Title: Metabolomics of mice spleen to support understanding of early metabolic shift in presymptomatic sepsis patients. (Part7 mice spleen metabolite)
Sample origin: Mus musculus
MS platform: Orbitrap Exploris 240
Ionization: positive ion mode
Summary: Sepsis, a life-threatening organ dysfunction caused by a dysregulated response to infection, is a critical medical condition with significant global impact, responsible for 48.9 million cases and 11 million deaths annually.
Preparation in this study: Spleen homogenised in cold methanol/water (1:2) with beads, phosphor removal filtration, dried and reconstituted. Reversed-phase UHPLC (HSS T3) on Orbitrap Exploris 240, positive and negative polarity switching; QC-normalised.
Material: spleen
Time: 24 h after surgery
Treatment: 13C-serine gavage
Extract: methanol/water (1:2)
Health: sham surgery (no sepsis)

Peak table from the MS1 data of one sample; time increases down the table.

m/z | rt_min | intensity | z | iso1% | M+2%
320.124 | 6.51 | 1.2e6 | - | - | -
438.551 | 6.51 | 8.6e5 | 3 | 83 | -
674.404 | 6.51 | 6.7e5 | 2 | 75 | -
540.282 | 6.51 | 5.2e5 | - | - | -
792.900 | 6.51 | 4.0e5 | 2 | 114 | -
504.322 | 6.51 | 3.9e5 | - | - | -
527.289 | 6.51 | 3.9e5 | - | - | -
524.812 | 6.51 | 3.7e5 | 2 | 47 | -
166.086 | 6.52 | 1.2e6 | - | - | -
72.081 | 6.52 | 8.6e5 | - | - | -
533.348 | 6.52 | 8.3e5 | 2 | 51 | -
446.260 | 6.52 | 7.6e5 | 1 | 24 | -
399.260 | 6.52 | 7.3e5 | 1 | 24 | -
174.149 | 6.52 | 5.7e5 | - | - | -
393.210 | 6.52 | 4.8e5 | - | - | -
409.242 | 6.52 | 4.7e5 | - | - | -
302.207 | 6.52 | 4.7e5 | - | - | -
666.430 | 6.52 | 4.1e5 | - | - | -
365.079 | 6.52 | 3.6e5 | - | - | -
486.340 | 6.52 | 3.2e5 | - | - | -
421.242 | 6.52 | 3.2e5 | - | - | -
324.189 | 6.52 | 2.9e5 | - | - | -
689.359 | 6.54 | 2.2e6 | 2 | 45 | -
689.107 | 6.54 | 1.9e6 | 2 | 98 | -
880.132 | 6.54 | 1.7e6 | 3 | 139 | -
661.103 | 6.54 | 1.5e6 | - | - | -
451.219 | 6.54 | 1.2e6 | 1 | 24 | -
614.076 | 6.54 | 9.6e5 | 2 | 45 | -
569.402 | 6.54 | 8.8e5 | - | - | -
918.474 | 6.54 | 7.7e5 | 3 | 128 | -
613.826 | 6.54 | 7.3e5 | 2 | 107 | -
449.240 | 6.54 | 6.2e5 | 1 | 27 | -
487.290 | 6.54 | 4.9e5 | 2 | 49 | -
818.098 | 6.54 | 4.5e5 | 3 | 159 | -
471.221 | 6.54 | 4.0e5 | - | - | -
392.218 | 6.54 | 3.7e5 | - | - | -
770.918 | 6.54 | 3.2e5 | - | - | -
274.176 | 6.55 | 2.0e6 | - | - | -
631.717 | 6.55 | 8.1e5 | 3 | 99 | -
285.205 | 6.55 | 7.3e5 | - | - | -
642.833 | 6.55 | 7.2e5 | - | - | -
256.166 | 6.55 | 6.5e5 | - | - | -
257.150 | 6.55 | 6.1e5 | - | - | -
334.732 | 6.55 | 5.6e5 | - | - | -
503.325 | 6.55 | 5.2e5 | - | - | -
372.202 | 6.55 | 4.0e5 | - | - | -
608.821 | 6.55 | 3.9e5 | 2 | 50 | -
642.582 | 6.55 | 3.9e5 | 2 | 120 | -
195.088 | 6.55 | 3.2e5 | - | - | -
285.124 | 6.56 | 1.1e6 | - | - | -
164.074 | 6.56 | 9.7e5 | - | - | -
320.161 | 6.56 | 9.4e5 | - | - | -
252.166 | 6.56 | 4.4e5 | - | - | -
340.223 | 6.56 | 3.8e5 | - | - | -
362.207 | 6.56 | 3.7e5 | - | - | -
490.941 | 6.56 | 2.9e5 | 3 | 80 | -
651.917 | 6.57 | 1.8e6 | 2 | 78 | -
434.947 | 6.57 | 1.7e6 | 3 | 75 | -
132.102 | 6.57 | 1.4e6 | - | - | -
253.152 | 6.57 | 1.4e6 | - | - | -
332.218 | 6.57 | 1.0e6 | - | - | -
364.187 | 6.57 | 8.9e5 | 1 | 19 | -
356.158 | 6.57 | 6.4e5 | - | - | -
289.095 | 6.57 | 4.3e5 | - | - | -
493.303 | 6.57 | 4.1e5 | - | - | -
326.148 | 6.57 | 4.0e5 | - | - | -
735.906 | 6.57 | 3.4e5 | - | - | -
201.123 | 6.57 | 3.3e5 | - | - | -
120.081 | 6.58 | 1.7e6 | - | - | -
130.086 | 6.58 | 1.0e6 | - | - | -
345.213 | 6.58 | 5.3e5 | - | - | -
327.137 | 6.58 | 5.0e5 | - | - | -
405.213 | 6.58 | 4.7e5 | - | - | -
433.243 | 6.58 | 4.4e5 | - | - | -
555.277 | 6.58 | 4.3e5 | - | - | -
511.758 | 6.58 | 4.0e5 | - | - | -
551.323 | 6.58 | 3.8e5 | - | - | -
351.132 | 6.58 | 3.5e5 | - | - | -
318.202 | 6.58 | 2.8e5 | - | - | -
553.838 | 6.59 | 2.4e6 | 2 | 59 | -
469.602 | 6.59 | 1.7e6 | 3 | 82 | -
295.165 | 6.59 | 1.1e6 | - | - | -
495.318 | 6.59 | 6.8e5 | - | - | -
302.207 | 6.59 | 4.9e5 | - | - | -
727.422 | 6.59 | 3.8e5 | 2 | 95 | -
542.799 | 6.59 | 3.4e5 | - | - | -
314.217 | 6.59 | 3.1e5 | - | - | -
257.150 | 6.60 | 2.6e6 | - | - | -
368.216 | 6.60 | 2.5e6 | 1 | 20 | -
644.909 | 6.60 | 2.2e6 | 2 | 68 | -
86.096 | 6.60 | 1.9e6 | - | - | -
267.168 | 6.60 | 1.8e6 | - | - | -
430.275 | 6.60 | 1.5e6 | 3 | 77 | -
415.219 | 6.60 | 1.0e6 | - | - | -
647.825 | 6.60 | 1.0e6 | 2 | 64 | -
331.989 | 6.60 | 9.0e5 | 3 | 63 | -
336.192 | 6.60 | 8.8e5 | - | - | -
490.286 | 6.60 | 8.0e5 | - | - | -
288.192 | 6.60 | 7.3e5 | - | - | -
655.395 | 6.60 | 6.6e5 | 3 | 146 | -
592.838 | 6.60 | 6.3e5 | 2 | 93 | -
358.174 | 6.60 | 5.2e5 | - | - | -
498.340 | 6.60 | 4.8e5 | - | - | -
497.480 | 6.60 | 4.7e5 | 2 | 55 | -
699.917 | 6.60 | 4.6e5 | 2 | 71 | -
157.097 | 6.60 | 2.8e5 | - | - | -
413.545 | 6.61 | 2.5e6 | 3 | 81 | -
316.223 | 6.61 | 1.8e6 | - | - | -
642.351 | 6.61 | 1.3e6 | - | - | -
418.217 | 6.61 | 1.2e6 | 3 | 81 | -
385.245 | 6.61 | 9.5e5 | - | - | -
368.161 | 6.61 | 9.4e5 | - | - | -
650.706 | 6.61 | 7.1e5 | 3 | 117 | -
338.205 | 6.61 | 7.0e5 | - | - | -
856.133 | 6.61 | 6.4e5 | - | - | -
510.783 | 6.61 | 5.7e5 | - | - | -
382.245 | 6.61 | 5.5e5 | - | - | -
630.805 | 6.61 | 4.7e5 | 2 | 80 | -
646.773 | 6.61 | 4.1e5 | 2 | 50 | -
555.323 | 6.61 | 3.8e5 | - | - | -
454.766 | 6.61 | 3.8e5 | - | - | -
171.101 | 6.61 | 3.7e5 | - | - | -
642.101 | 6.62 | 9.8e5 | 2 | 103 | -
187.096 | 6.62 | 5.2e5 | - | - | -
407.228 | 6.62 | 4.8e5 | - | - | -
776.302 | 6.63 | 5.6e5 | - | - | -
157.134 | 6.63 | 5.3e5 | - | - | -
774.445 | 6.63 | 5.0e5 | - | - | -
446.276 | 6.63 | 4.4e5 | - | - | -
903.349 | 6.63 | 3.8e5 | - | - | -
783.450 | 6.63 | 3.7e5 | - | - | -
776.875 | 6.63 | 3.4e5 | - | - | -
429.211 | 6.63 | 3.3e5 | - | - | -
774.300 | 6.63 | 3.1e5 | - | - | -
677.890 | 6.63 | 2.8e5 | - | - | -
392.218 | 6.65 | 1.5e6 | 1 | 21 | -
447.227 | 6.65 | 1.4e6 | 3 | 72 | -
776.447 | 6.65 | 8.2e5 | - | - | -
681.328 | 6.65 | 7.1e5 | 2 | 78 | -
776.590 | 6.65 | 5.9e5 | - | - | -
793.741 | 6.65 | 5.6e5 | - | - | -
774.586 | 6.65 | 5.3e5 | - | - | -
879.173 | 6.65 | 4.9e5 | 3 | 108 | -
905.518 | 6.65 | 4.5e5 | 3 | 89 | -
74.483 | 6.65 | 4.4e5 | - | - | -
914.186 | 6.65 | 4.3e5 | - | - | -
783.731 | 6.65 | 4.1e5 | - | - | -
905.687 | 6.65 | 4.0e5 | 3 | 85 | -
903.182 | 6.65 | 4.0e5 | 3 | 98 | -
679.516 | 6.65 | 3.8e5 | - | - | -
377.145 | 6.65 | 3.7e5 | - | - | -
926.030 | 6.65 | 3.7e5 | - | - | -
783.589 | 6.65 | 3.7e5 | - | - | -
925.862 | 6.65 | 3.6e5 | - | - | -
793.883 | 6.65 | 3.6e5 | - | - | -
914.520 | 6.65 | 3.4e5 | - | - | -
774.873 | 6.65 | 3.1e5 | - | - | -
441.745 | 6.65 | 3.1e5 | - | - | -
74.538 | 6.65 | 3.0e5 | - | - | -
794.171 | 6.65 | 2.9e5 | - | - | -
485.238 | 6.65 | 2.9e5 | - | - | -
442.555 | 6.66 | 2.6e6 | 3 | 87 | -
225.121 | 6.66 | 2.3e6 | - | - | -
674.320 | 6.66 | 2.0e6 | 2 | 76 | -
73.704 | 6.66 | 1.4e6 | - | - | -
690.289 | 6.66 | 1.3e6 | 2 | 62 | -
73.760 | 6.66 | 1.1e6 | - | - | -
336.138 | 6.66 | 1.0e6 | - | - | -
631.844 | 6.66 | 9.6e5 | - | - | -
277.118 | 6.66 | 8.8e5 | - | - | -
754.151 | 6.66 | 8.8e5 | - | - | -
754.007 | 6.66 | 8.2e5 | - | - | -
776.732 | 6.66 | 7.2e5 | - | - | -
632.095 | 6.66 | 7.2e5 | - | - | -
753.865 | 6.66 | 6.7e5 | - | - | -
143.118 | 6.66 | 6.5e5 | - | - | -
419.229 | 6.66 | 5.7e5 | - | - | -
841.789 | 6.66 | 5.7e5 | 3 | 132 | -
899.519 | 6.66 | 5.6e5 | 3 | 95 | -
879.340 | 6.66 | 5.3e5 | - | - | -
771.303 | 6.66 | 5.2e5 | - | - | -
531.819 | 6.66 | 5.1e5 | - | - | -
171.113 | 6.66 | 5.0e5 | - | - | -
761.294 | 6.66 | 5.0e5 | - | - | -
831.985 | 6.66 | 5.0e5 | - | - | -
761.007 | 6.66 | 4.9e5 | - | - | -
689.786 | 6.66 | 4.6e5 | - | - | -
887.840 | 6.66 | 4.6e5 | - | - | -
753.720 | 6.66 | 4.4e5 | - | - | -
879.675 | 6.66 | 4.2e5 | - | - | -
73.815 | 6.66 | 4.1e5 | - | - | -
683.620 | 6.66 | 4.0e5 | - | - | -
760.865 | 6.66 | 3.9e5 | - | - | -
783.876 | 6.66 | 3.8e5 | - | - | -
761.150 | 6.66 | 3.7e5 | - | - | -
831.817 | 6.66 | 3.7e5 | 3 | 106 | -
350.206 | 6.66 | 3.6e5 | - | - | -
771.446 | 6.66 | 3.5e5 | - | - | -
679.767 | 6.66 | 3.4e5 | - | - | -
771.159 | 6.66 | 3.4e5 | - | - | -
